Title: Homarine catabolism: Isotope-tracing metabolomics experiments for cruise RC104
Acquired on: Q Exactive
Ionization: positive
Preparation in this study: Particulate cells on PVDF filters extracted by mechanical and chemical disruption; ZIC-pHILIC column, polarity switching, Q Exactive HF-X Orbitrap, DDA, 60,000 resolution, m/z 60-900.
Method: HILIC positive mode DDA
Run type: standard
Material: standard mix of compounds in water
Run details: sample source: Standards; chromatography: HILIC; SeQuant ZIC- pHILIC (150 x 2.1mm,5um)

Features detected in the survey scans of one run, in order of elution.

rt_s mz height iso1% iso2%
648 256.2634 8.5e3 - -
650 242.1267 1.9e4 - -
650 109.0763 1.6e4 - -
650 436.3421 1.3e4 - -
650 286.2123 1.1e4 - -
650 450.0954 1.1e4 - -
650 208.1696 7.0e3 - -
651 170.0924 2.4e4 - -
651 123.0315 2.0e4 - -
651 303.0913 1.6e4 - -
651 83.0563 1.1e4 - -
651 322.2146 9.9e3 - -
651 211.1077 9.0e3 - -
651 244.1179 8.9e3 - -
651 146.0811 7.2e3 - -
651 345.9414 7.2e3 - -
651 320.1091 7.2e3 - -
653 212.1027 2.7e4 - -
653 320.1028 1.7e4 - -
653 170.1288 8.6e3 - -
653 99.0921 8.6e3 - -
653 121.5703 8.1e3 - -
653 207.0591 7.6e3 - -
653 167.0614 7.6e3 - -
653 166.0735 7.1e3 - -
653 197.1398 6.8e3 - -
653 126.1278 6.0e3 - -
654 307.9562 1.4e4 - -
654 202.9215 6.8e3 - -
655 281.1094 1.7e4 - -
655 168.1131 8.9e3 - -
655 142.0020 8.2e3 - -
655 221.9868 7.1e3 - -
655 492.3236 6.9e3 - -
655 157.1700 6.8e3 - -
657 285.1192 1.2e4 - -
657 289.9582 9.2e3 - -
657 224.9874 8.9e3 - -
657 268.1483 8.6e3 - -
657 126.1027 7.3e3 - -
